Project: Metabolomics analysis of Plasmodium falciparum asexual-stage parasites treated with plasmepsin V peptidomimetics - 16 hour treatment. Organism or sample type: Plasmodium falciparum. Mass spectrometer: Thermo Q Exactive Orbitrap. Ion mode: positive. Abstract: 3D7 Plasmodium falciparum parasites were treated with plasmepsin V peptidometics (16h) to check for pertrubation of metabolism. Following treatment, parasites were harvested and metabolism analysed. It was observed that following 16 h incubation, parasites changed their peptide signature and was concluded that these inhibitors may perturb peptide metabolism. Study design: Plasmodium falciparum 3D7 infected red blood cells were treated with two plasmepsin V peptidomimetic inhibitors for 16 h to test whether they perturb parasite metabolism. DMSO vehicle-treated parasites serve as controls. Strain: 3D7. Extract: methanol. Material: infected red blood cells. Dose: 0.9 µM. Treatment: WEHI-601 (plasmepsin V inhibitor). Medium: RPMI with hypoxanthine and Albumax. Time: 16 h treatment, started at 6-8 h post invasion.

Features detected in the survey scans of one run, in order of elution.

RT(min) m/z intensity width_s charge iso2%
5.88 134.081 4.8e4 10 - -
5.88 895.782 4.7e4 6 - -
5.88 801.811 4.0e4 34 - -
5.90 87.518 4.9e4 16 - -
5.93 175.086 2.5e5 112 - -
5.93 298.096 9.7e4 14 - -
5.93 146.060 8.0e4 30 - -
5.93 87.735 5.2e4 8 - -
5.93 902.813 4.9e4 13 - -
5.93 803.688 4.4e4 14 - -
5.93 236.922 4.3e4 7 - -
5.93 634.650 3.7e4 14 - -
5.93 839.559 3.5e4 18 - -
5.96 123.055 2.1e5 9 - -
5.98 1030.776 9.1e4 150 - -
5.98 87.400 4.9e4 15 - -
5.98 823.663 3.6e4 20 - -
5.99 130.086 1.1e5 43 - -
5.99 829.716 1.1e5 105 - -
5.99 87.624 1.0e5 24 - -
5.99 773.649 5.8e4 27 - -
5.99 246.170 5.6e4 15 - -
5.99 727.565 3.7e4 9 - -
6.01 185.128 6.2e4 61 - -
6.01 592.799 4.6e4 8 - -
6.01 191.081 4.5e4 11 - -
6.02 818.712 6.0e4 56 - -
6.02 128.943 4.0e4 6 - -
6.06 836.671 2.9e5 91 - -
6.06 645.541 6.1e4 37 1 -
6.06 87.518 6.0e4 26 - -
6.07 788.671 3.6e5 91 1 6
6.07 90.633 9.5e4 92 - -
6.07 814.556 5.4e4 45 - -
6.07 128.962 4.2e4 11 - -
6.07 781.545 3.7e4 6 - -
6.09 850.588 4.2e4 10 - -
6.12 695.850 3.6e4 8 - -
6.14 128.957 7.0e4 11 - -
6.18 612.835 4.5e4 11 - -
6.20 822.793 8.5e4 78 - -
6.20 990.757 4.7e4 5 - -
6.20 196.133 3.7e4 7 - -
6.22 895.780 5.2e4 9 - -
6.23 857.646 8.3e4 65 - -
6.23 1136.740 8.2e4 29 - -
6.23 592.798 3.5e4 7 - -
6.25 844.730 6.2e4 49 - -
6.25 863.695 3.7e4 16 - -
6.26 838.684 1.6e5 68 - -
6.26 90.745 5.1e4 64 - -
6.28 399.347 4.1e4 18 - -
6.29 811.797 6.1e4 27 - -
6.29 393.863 4.7e4 13 - -
6.31 643.837 7.6e4 77 - -
6.34 161.096 1.0e5 136 - -
6.34 130.159 7.4e4 109 - -
6.34 163.075 3.6e4 13 - -
6.36 220.118 5.2e4 44 - -
6.38 506.874 4.4e4 34 - -
6.39 1010.766 7.5e4 56 - -
6.39 398.340 3.7e4 15 - -
6.42 884.792 2.0e5 170 - -
6.42 727.819 8.2e4 41 - -
6.42 1094.748 5.1e4 21 - -
6.44 601.847 6.0e4 63 - -
6.44 408.352 4.2e4 12 - -
6.46 858.650 4.4e4 61 - -
6.47 968.774 1.3e5 113 - -
6.47 747.829 9.4e4 66 - -
6.49 413.859 7.6e4 60 - -
6.49 780.547 7.0e4 53 1 -
6.49 251.164 6.8e4 32 - -
6.49 407.345 4.7e4 7 - -
6.49 810.652 4.3e4 48 - -
6.49 87.518 4.1e4 10 - -
6.49 128.963 3.8e4 62 - -
6.49 1178.730 3.8e4 14 - -
6.52 590.856 6.7e4 69 - -
6.55 990.756 5.3e4 8 - -
6.55 937.775 5.2e4 24 - -
6.57 187.180 4.0e4 35 - -
6.58 87.624 3.8e4 9 - -
6.60 895.783 5.7e4 55 - -
6.65 132.964 3.9e4 15 - -
6.68 130.966 7.7e4 24 - -
6.68 859.659 5.1e4 86 - -
6.73 144.982 2.7e5 108 - -
6.73 146.980 1.3e5 101 - -
6.75 592.799 3.5e4 40 - -
6.76 853.792 5.8e4 36 - -
6.80 674.837 9.3e4 108 - -
6.88 621.855 1.1e5 95 - -
6.91 780.539 5.9e4 6 - -
6.92 843.303 3.6e4 16 2 -
6.94 317.172 4.1e4 45 - -
6.94 258.097 4.1e4 4 - -
6.97 906.773 7.3e4 80 1 -
6.97 769.810 6.7e4 86 - -
6.97 1105.738 3.5e4 10 - -
6.99 738.811 1.1e5 159 - -
6.99 842.801 1.1e5 104 1 -
6.99 759.321 3.7e4 16 2 -
6.99 128.971 3.5e4 10 - -
7.01 758.819 1.1e5 96 1 -
7.01 663.847 1.0e5 48 - -
7.01 170.081 1.0e5 52 - -
7.01 579.865 8.4e4 21 - -
7.01 831.810 8.1e4 87 - -
7.01 284.221 5.2e4 83 - -
7.01 218.110 4.6e4 73 - -
7.01 294.206 4.3e4 9 - -
7.01 1041.766 3.6e4 24 - -
7.02 685.828 6.6e4 85 - -
7.02 999.775 6.5e4 16 - -
7.02 329.004 6.3e4 75 - -
7.02 957.783 6.2e4 79 - -
7.02 537.874 4.7e4 80 - -
7.02 559.855 4.6e4 11 - -
7.02 885.795 3.7e4 48 - -
7.02 224.100 3.5e4 30 - -
7.04 926.786 9.3e4 90 - -
7.04 873.801 7.2e4 74 - -
7.04 915.793 6.2e4 68 - -
7.07 128.963 3.5e4 27 - -
7.10 1114.758 5.9e4 98 - -
7.10 1220.723 5.4e4 70 - -
7.12 1189.721 3.6e4 37 - -
7.14 1052.758 1.0e5 108 1 -
7.14 698.793 4.6e4 49 - -
7.19 780.549 5.0e4 35 - -
7.24 223.096 2.2e5 84 - -
7.24 276.195 7.3e4 76 - -
7.24 257.149 4.6e4 24 - -
7.25 327.007 5.9e4 78 - -
7.35 163.133 4.4e4 42 - -
7.38 234.133 2.6e5 93 - -
7.38 279.159 1.7e5 98 - -
7.38 241.154 5.0e4 64 - -
7.40 400.243 1.4e5 72 1 -
7.40 383.217 9.5e4 74 - -
7.40 239.089 8.1e4 48 - -
7.40 199.169 5.6e4 87 - -
7.40 231.185 4.9e4 43 - -
7.40 215.175 4.6e4 24 - -
7.40 152.128 3.8e4 20 - -
7.46 192.138 1.5e5 84 - -
7.48 249.205 6.2e4 29 - -
7.48 193.133 3.8e4 7 - -
7.48 185.117 3.6e4 28 - -
7.50 114.091 1.5e5 22 - -
7.50 405.199 1.2e5 41 - -
7.50 143.118 7.8e4 10 - -
7.50 357.282 7.0e4 81 - -
7.50 211.133 6.6e4 10 - -
7.50 207.124 6.2e4 49 - -
7.50 193.143 6.0e4 28 - -
7.50 138.091 6.0e4 6 - -
7.50 365.206 4.8e4 46 - -
7.50 424.342 4.5e4 14 - -
7.51 195.065 3.7e5 5 1 -
7.51 239.138 2.5e5 6 - -
7.51 195.123 2.4e5 13 - -
7.51 177.054 1.2e5 6 - -
7.51 261.120 1.0e5 6 - -
7.51 165.113 8.9e4 10 - -
7.51 393.311 7.7e4 32 - -
7.51 246.133 5.3e4 4 - -
7.51 441.343 4.4e4 4 - -
7.51 655.275 3.9e4 6 - -
7.53 387.248 3.6e5 5 1 -
7.53 428.373 2.5e5 18 - -
7.53 426.357 2.2e5 17 1 -
7.53 522.354 1.6e5 6 - -
7.53 216.159 7.5e4 4 - -
7.53 520.337 7.3e4 6 - -
7.54 518.320 3.4e5 9 1 -
7.56 581.289 3.0e5 6 - -
7.56 515.317 3.0e5 3 - -
7.57 498.401 2.8e5 6 - -
7.59 100.109 2.6e5 5 - -
7.59 559.307 2.3e5 5 - -
7.59 92.044 1.2e5 7 - -
7.61 475.827 4.1e5 7 - -
7.61 124.087 3.8e5 4 - -
7.61 168.123 2.4e5 4 - -
7.62 130.086 4.1e5 3 - -
7.62 250.006 3.5e5 7 - -
7.62 599.400 3.3e5 3 - -
7.62 263.096 2.8e5 4 - -
7.62 526.373 2.7e5 3 - -
7.62 85.064 1.4e5 4 - -
7.64 835.664 3.1e5 6 - -
7.64 837.678 2.8e5 5 1 -
7.64 430.389 2.4e5 7 - -
7.64 703.571 1.6e5 7 - -
7.64 231.123 9.7e4 3 - -
7.64 227.138 8.6e4 3 - -
7.64 128.070 7.8e4 6 - -
7.65 669.436 2.8e5 7 2 -
7.65 787.666 2.5e5 18 - -
7.65 321.061 2.3e5 5 - -
7.65 184.060 2.0e5 4 - -
7.65 333.334 1.5e5 8 - -
7.65 784.578 1.1e5 10 - -
7.65 809.648 9.6e4 4 - -
7.65 228.024 8.4e4 4 - -
7.67 166.050 2.9e5 13 - -
7.67 402.357 2.5e5 15 1 -
7.67 758.566 1.6e5 16 - -
7.67 734.566 1.5e5 10 1 -
7.67 786.596 1.3e5 36 1 -
7.67 817.703 1.3e5 8 - -
7.67 810.595 1.1e5 6 - -
7.67 235.080 9.4e4 9 - -
7.67 801.680 7.9e4 9 - -
7.67 284.331 7.0e4 9 - -
7.67 808.579 6.9e4 6 - -
7.67 333.988 6.3e4 6 - -
7.67 229.155 6.2e4 4 - -
7.67 811.666 6.2e4 9 - -
7.67 303.308 5.6e4 4 - -
7.67 138.055 3.9e4 5 - -
7.67 668.930 3.9e4 10 - -
7.68 405.198 9.1e4 60 - -
7.68 789.615 9.1e4 30 - -
7.68 106.971 8.9e4 15 - -
7.68 841.711 8.0e4 11 1 -
7.68 289.999 7.1e4 5 - -
7.68 236.073 6.2e4 6 - -
7.68 431.392 5.5e4 7 - -
7.70 266.138 9.9e4 9 - -
7.70 305.303 5.4e4 14 - -
7.70 204.087 4.8e4 10 - -
7.70 690.409 4.7e4 7 - -
7.71 691.916 8.9e4 9 - -
7.71 759.570 5.5e4 20 - -
7.71 147.076 4.8e4 6 - -
7.71 655.420 4.1e4 6 - -
7.73 670.438 9.3e4 11 - -
7.73 216.087 7.6e4 9 - -
7.73 271.074 4.4e4 6 - -
7.73 227.103 4.2e4 9 - -
7.75 231.097 6.7e4 7 - -
7.75 466.843 5.7e4 12 - -
7.75 244.263 4.6e4 6 - -
7.75 453.449 4.5e4 6 - -
7.76 486.836 9.8e4 59 - -
7.76 208.938 8.3e4 49 - -
7.76 128.969 4.4e4 7 - -
7.76 302.565 4.4e4 9 - -
7.76 214.253 3.9e4 10 - -
7.78 380.874 3.7e5 110 - -
7.78 610.864 2.1e5 111 - -
7.78 592.831 6.7e4 8 - -
7.78 559.856 5.2e4 18 - -
7.78 829.712 4.0e4 10 - -
7.79 464.882 3.2e5 107 - -
7.79 244.154 1.1e5 11 - -
7.79 1030.775 1.0e5 69 - -
7.79 295.165 7.6e4 10 - -
7.79 948.766 5.3e4 30 - -
7.79 928.755 4.1e4 10 - -
7.81 304.299 2.0e5 25 - -
7.81 124.039 9.0e4 10 - -
7.81 189.123 6.4e4 19 - -
7.82 694.846 2.0e5 110 - -
7.82 222.112 5.4e4 6 - -
7.82 969.273 5.3e4 9 - -
7.82 497.337 5.0e4 5 - -
7.82 228.083 5.0e4 8 - -
7.82 760.790 4.2e4 10 - -
7.82 581.839 4.0e4 6 - -
7.82 763.600 3.8e4 42 - -
7.82 196.078 3.7e4 6 - -
7.84 134.060 1.5e5 9 - -
7.84 614.808 6.3e4 14 - -
7.84 455.159 4.9e4 9 - -
7.86 152.070 3.5e5 10 - -
7.86 340.191 6.2e4 9 - -
7.86 128.936 5.2e4 10 - -
7.86 780.801 5.0e4 7 - -
7.86 128.943 4.9e4 20 - -
7.86 146.081 3.7e4 12 - -
7.87 196.064 3.8e5 13 1 -
7.87 358.918 3.3e5 93 - -
7.87 632.846 3.2e5 118 - -
7.87 402.882 3.1e5 110 - -
7.87 442.901 1.7e5 94 - -
7.87 269.160 9.5e4 22 - -
7.87 862.810 9.2e4 61 - -
7.87 239.089 5.7e4 31 - -
7.87 199.169 5.6e4 8 - -
7.87 1041.764 5.5e4 21 - -
7.87 218.046 5.4e4 13 - -
7.87 319.903 5.1e4 20 1 -
7.89 424.863 1.8e5 79 - -
7.89 382.179 8.7e4 10 - -
7.89 843.802 4.3e4 6 - -
7.89 680.423 3.7e4 5 - -
7.90 1147.728 3.9e4 13 - -
7.92 168.065 4.2e5 12 1 -
7.92 486.868 2.3e5 101 - -
7.92 88.075 5.5e4 8 - -
7.92 129.102 3.7e4 11 - -
7.94 358.892 1.3e5 81 - -
7.94 946.792 1.1e5 83 - -
7.95 446.845 3.7e5 116 - -
7.95 252.928 3.5e5 107 - -
7.95 778.828 1.8e5 113 - -
7.95 552.810 1.5e5 101 - -
7.95 508.846 1.1e5 77 - -
7.95 676.809 1.0e5 13 - -
7.95 150.055 9.3e4 14 - -
7.95 195.065 6.7e4 10 - -
7.95 1096.717 4.9e4 9 - -
7.95 257.150 4.6e4 9 - -
7.95 723.474 4.3e4 13 - -
7.97 212.936 2.7e5 91 - -
7.97 274.934 2.1e5 100 - -
7.97 654.828 1.4e5 118 - -
7.97 393.165 7.5e4 10 - -
7.97 340.328 6.1e4 5 - -
7.97 340.204 5.4e4 11 - -
7.97 227.213 5.3e4 4 - -
7.97 453.449 4.9e4 5 - -
7.97 188.032 4.7e4 7 - -
7.98 284.222 6.1e4 25 - -
7.98 1231.708 4.4e4 13 - -
8.00 369.351 4.4e4 8 - -
8.00 217.180 4.0e4 8 - -
8.00 668.427 3.9e4 7 - -
8.01 738.810 1.2e5 95 - -
8.01 1032.750 5.5e4 10 - -
8.01 398.883 4.3e4 15 - -
8.01 1273.703 3.9e4 9 - -
8.03 340.302 8.4e4 27 - -
8.03 614.808 4.9e4 10 - -
8.03 675.338 4.2e4 15 - -
8.05 194.067 3.3e5 11 - -
8.05 132.964 4.4e4 12 - -
8.06 103.050 9.4e4 10 - -
8.06 691.417 8.9e4 7 - -
8.06 128.070 6.3e4 8 - -
8.06 185.042 5.5e4 7 - -
8.06 969.774 4.6e4 7 - -
8.06 116.070 4.6e4 6 - -
8.06 332.257 4.3e4 14 - -
8.06 102.055 3.7e4 10 - -
8.08 716.828 3.0e5 116 - -
8.08 570.847 1.7e5 105 - -
8.08 1136.739 1.3e5 105 - -
8.08 171.149 1.2e5 151 - -
8.08 456.351 6.1e4 31 - -
8.08 1158.721 4.6e4 21 - -
8.08 499.826 3.9e4 12 - -
8.09 1242.701 5.0e4 8 - -
8.09 275.913 3.8e4 27 - -
8.11 100.112 1.3e5 52 - -
8.11 130.966 9.1e4 15 - -
8.11 392.286 7.0e4 7 - -
8.11 145.097 4.6e4 10 - -
8.11 128.963 4.4e4 7 - -
8.11 300.705 4.3e4 7 - -
8.11 230.139 3.8e4 19 - -
8.11 156.077 3.6e4 6 - -
8.13 579.864 1.2e5 10 - -
8.13 400.243 1.1e5 122 - -
8.13 251.164 8.3e4 11 - -
8.13 114.091 8.3e4 123 - -
8.13 1178.731 7.5e4 9 - -
8.13 435.854 6.0e4 8 - -
8.13 1189.718 5.9e4 9 - -
8.13 1262.713 4.8e4 36 - -
8.13 379.148 4.5e4 6 - -
8.13 227.130 4.1e4 7 - -
8.14 212.033 7.3e4 14 - -
8.14 227.138 5.8e4 9 - -
8.14 495.882 5.2e4 15 - -
8.14 128.935 4.4e4 5 - -
8.16 1052.757 1.5e5 109 1 -
8.16 162.040 1.3e5 15 - -
8.16 361.139 1.0e5 14 - -
8.16 340.191 8.3e4 9 - -
8.16 696.817 5.8e4 14 - -
8.16 128.971 5.6e4 9 - -
8.16 1083.751 5.3e4 14 - -
8.16 128.938 5.3e4 7 - -
8.16 717.829 4.6e4 7 - -
8.16 706.338 3.9e4 14 - -
8.17 864.783 4.8e4 8 - -
8.17 528.854 4.5e4 10 - -
8.17 1095.246 3.6e4 7 - -
8.19 1114.755 6.3e4 55 - -
8.20 800.810 2.8e5 115 1 -
8.20 244.081 8.8e4 12 - -
8.20 340.314 5.4e4 9 - -
8.20 832.309 4.3e4 10 - -
8.20 163.133 4.3e4 6 - -
8.22 590.854 1.4e5 26 - -
